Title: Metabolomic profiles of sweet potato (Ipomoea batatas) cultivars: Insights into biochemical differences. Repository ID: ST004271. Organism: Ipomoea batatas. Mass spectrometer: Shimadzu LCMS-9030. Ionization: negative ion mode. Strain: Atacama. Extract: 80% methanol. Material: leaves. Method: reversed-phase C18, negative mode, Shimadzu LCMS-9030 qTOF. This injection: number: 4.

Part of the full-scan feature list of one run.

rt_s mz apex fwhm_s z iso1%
209 555.116 1.2e3 4 - -
209 305.969 1.1e3 4 - -
209 404.995 1.1e3 5 - -
210 305.439 2.6e3 3 1 27
210 371.097 2.2e3 5 - -
210 305.323 2.2e3 2 - -
210 923.247 1.6e3 5 1 51
210 499.110 1.5e3 3 - -
210 803.170 1.4e3 7 - -
210 479.951 1.4e3 4 - -
210 305.720 1.3e3 3 - -
210 306.258 1.1e3 5 - -
210 305.482 2.6e3 2 - -
210 305.414 1.9e3 3 - -
210 477.954 1.9e3 3 - -
210 305.350 1.6e3 3 3 90
210 306.176 1.4e3 5 3 57
210 305.604 1.2e3 3 - -
210 891.222 4.1e3 4 1 49
210 911.238 1.6e3 4 - -
210 765.229 1.5e3 4 1 35
210 821.198 1.4e3 5 - -
210 855.199 1.2e3 6 - -
210 305.868 1.1e3 3 - -
210 306.239 1.0e3 4 - -
210 306.587 1.0e3 4 - -
210 305.619 1.3e3 2 - -
210 953.203 1.3e3 5 - -
210 861.190 1.3e3 3 1 52
210 306.367 1.1e3 5 3 81
210 306.396 1.0e3 4 - -
210 627.148 2.3e3 5 - -
210 825.194 1.9e3 6 1 55
210 305.639 1.6e3 4 - -
210 306.199 1.5e3 5 2 59
211 712.078 1.4e3 3 - -
211 487.126 1.1e3 6 - -
211 853.190 2.3e3 7 1 49
211 457.136 2.0e3 4 - -
211 671.151 1.7e3 5 - -
211 693.131 1.4e3 6 - -
211 859.175 1.2e3 5 - -
211 306.134 1.1e3 5 2 53
211 306.344 1.1e3 4 - -
211 595.168 2.4e3 4 1 33
211 658.158 1.4e3 6 - -
211 515.121 2.5e3 4 - -
211 441.162 1.7e3 5 1 27
211 723.178 1.1e3 5 - -
212 703.132 1.8e3 4 1 41
212 376.074 1.5e3 5 - -
212 305.524 1.1e3 1 - -
212 356.099 2.0e3 5 - -
212 354.302 1.1e3 4 - -
212 427.072 1.1e3 6 - -
212 354.411 1.1e3 4 - -
212 335.078 2.7e3 10 1 22
212 451.062 4.2e3 6 1 20
212 751.149 1.4e3 4 - -
212 787.197 1.2e3 3 - -
212 354.366 1.1e3 4 - -
212 836.184 3.7e3 8 - -
212 760.096 2.4e3 3 1 66
212 934.232 2.1e3 5 - -
213 952.247 3.3e3 4 1 45
213 745.140 1.4e3 4 1 45
213 693.165 1.3e3 1 - -
213 453.013 2.1e3 6 - -
213 671.157 1.7e3 3 - -
213 452.006 2.1e3 5 - -
213 557.151 1.3e3 4 - -
213 647.181 1.2e3 5 - -
213 353.361 1.1e3 3 - -
213 465.075 1.1e3 5 - -
213 715.169 2.0e3 5 1 49
213 813.244 1.5e3 5 - -
213 516.134 1.3e3 1 - -
213 353.485 1.1e3 2 - -
214 400.076 2.6e3 3 2 39
214 435.070 2.3e3 6 - -
214 733.148 2.4e3 3 - -
214 763.245 1.6e3 8 - -
214 402.064 1.2e3 4 - -
214 354.208 1.1e3 5 - -
214 505.101 1.1e3 6 - -
214 813.208 1.3e3 4 - -
214 357.082 1.0e3 4 - -
214 734.197 1.1e3 3 - -
214 863.222 1.1e3 2 - -
214 646.179 2.5e3 5 - -
214 673.181 1.9e3 3 1 40
214 403.067 1.4e3 4 - -
214 735.192 1.1e3 2 - -
215 382.115 4.2e3 4 - -
215 677.142 3.8e3 4 1 43
215 404.150 2.5e3 5 - -
215 575.141 2.2e3 5 1 36
215 336.109 2.1e3 4 - -
215 319.086 1.6e3 5 - -
215 715.133 1.4e3 4 - -
